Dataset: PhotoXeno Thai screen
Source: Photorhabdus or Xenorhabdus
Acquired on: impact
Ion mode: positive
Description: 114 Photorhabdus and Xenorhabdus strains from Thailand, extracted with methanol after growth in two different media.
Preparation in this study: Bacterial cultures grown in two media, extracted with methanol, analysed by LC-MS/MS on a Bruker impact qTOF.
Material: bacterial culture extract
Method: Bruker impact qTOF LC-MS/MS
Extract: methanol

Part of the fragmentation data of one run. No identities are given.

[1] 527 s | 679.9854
# Dominant, 50-100%
124.0800	133.0856	177.1120
# Intermediate, 10-50%
102.0657	117.0902	146.0935	155.0987	157.1216	221.1393	255.1387

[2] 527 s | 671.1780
# Dominant, 50-100%
133.0856	177.1120
# Intermediate, 10-50%
102.0659	117.0899	124.0802	146.0937	157.1214	168.1056	221.1377	265.1633

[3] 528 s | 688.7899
# Dominant, 50-100%
133.0853	177.1132
# Intermediate, 10-50%
102.0662	124.0798	146.0933	155.0986	157.1230	199.1246	221.1393	255.1371

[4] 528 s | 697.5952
# Dominant, 50-100%
133.0858	177.1124
# Intermediate, 10-50%
99.0793	102.0666	124.0806	146.0930	166.0893	168.1073	188.1033	255.1377

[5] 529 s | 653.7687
# Dominant, 50-100%
102.0661	124.0794	133.0854	166.0891	177.1140	213.0916	255.1387	410.1841
# Intermediate, 10-50%
144.0765	292.1213

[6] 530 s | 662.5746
# Dominant, 50-100%
124.0795	133.0856
# Intermediate, 10-50%
102.0661	113.0584	117.0891	144.0759	146.0948	177.1119	255.1397	658.3809

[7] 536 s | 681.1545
# Dominant, 50-100%
102.0666	124.0800	133.0853	367.0789
# Intermediate, 10-50%
117.0901	144.0763	155.0981	166.0899	177.1121	337.0674

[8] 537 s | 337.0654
# Dominant, 50-100%
129.0696	157.0635	213.0907	220.1109	221.1063
# Intermediate, 10-50%
101.9476	130.0780	147.1116	180.0985	310.1821

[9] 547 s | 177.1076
# Dominant, 50-100%
101.0014	117.0697	128.0617
# Intermediate, 10-50%
107.0864	109.0278	115.0518	122.0819	129.0682	134.9747	142.9472

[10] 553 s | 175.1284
# Dominant, 50-100%
103.0541	117.0690	128.0612
# Intermediate, 10-50%
101.0039	115.0566	118.0723	130.0664	131.0138	141.0692	155.0594

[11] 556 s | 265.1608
# Dominant, 50-100%
107.0479	135.0438	213.0914
# Intermediate, 10-50%
103.0527	152.0614	165.0694	166.0778	167.0855	177.0703	195.0810

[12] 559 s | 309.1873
# Dominant, 50-100%
136.9726
# Intermediate, 10-50%
95.0833	109.1000	114.1011	128.0626	129.0677	157.0648	166.0333	225.0083	295.1545

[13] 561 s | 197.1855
# Dominant, 50-100%
98.0582	100.0742	107.0486	124.1108	154.0728
# Intermediate, 10-50%
115.0542	116.9744	135.0433	153.0660	169.1352

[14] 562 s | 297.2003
# Dominant, 50-100%
215.2120
# Intermediate, 10-50%
216.2159	254.0806
# Minor, 0-10%
180.0827	208.0774

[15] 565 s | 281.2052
# Dominant, 50-100%
192.0938	220.0882
# Intermediate, 10-50%
95.0849	107.0849	135.0810	191.0849	193.0983	203.0835	221.0906	270.0524

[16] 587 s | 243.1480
# Dominant, 50-100%
120.0800
# Intermediate, 10-50%
95.0847	103.0542	105.0690	115.0505	117.0685	154.0746	198.0664	240.1017	241.1104

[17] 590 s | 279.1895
# Dominant, 50-100%
192.0955	220.0879
# Intermediate, 10-50%
180.9527	191.0864	193.0942	202.0791	203.0853	213.0022	221.0942	260.1259

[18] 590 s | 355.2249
# Dominant, 50-100%
282.2772	355.2285
# Intermediate, 10-50%
134.9496	136.9319	225.0547	270.9754	279.1940	283.2833
# Minor, 0-10%
101.0763	220.0883

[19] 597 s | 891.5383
# Dominant, 50-100%
133.0850	177.1120	299.2579	440.2758	452.2784
# Intermediate, 10-50%
102.0664	124.0796	144.0774	311.2599	441.2816

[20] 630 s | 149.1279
# Dominant, 50-100%
103.0531
# Intermediate, 10-50%
95.0832	97.0654	102.0465	115.9844	116.0466	117.0574	121.1028	131.0457	131.0661

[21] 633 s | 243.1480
# Dominant, 50-100%
105.0683	154.0719
# Intermediate, 10-50%
97.0614	98.0585	98.9830	103.0516	106.0660	120.0810	143.0741	211.2079

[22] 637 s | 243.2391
# Dominant, 50-100%
186.2212	243.2423
# Intermediate, 10-50%
105.0692
# Minor, 0-10%
120.0787	121.0831	136.9299	154.0746	187.2223	194.9701	240.0993

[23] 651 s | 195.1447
# Dominant, 50-100%
98.0593	124.1118	154.0735
# Intermediate, 10-50%
99.0625	100.0740	135.0414	151.1181	153.0646	154.1037	169.1313

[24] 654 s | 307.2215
# Dominant, 50-100%
307.2253
# Intermediate, 10-50%
105.0692	136.9746
# Minor, 0-10%
95.0839	106.0751	120.0879	121.0124	123.1160	128.9554	180.9947

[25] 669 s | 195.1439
# Dominant, 50-100%
98.0594	154.0725
# Intermediate, 10-50%
100.0750	120.9581	124.1108	125.0704	135.0447	145.0116	153.0640	169.1351
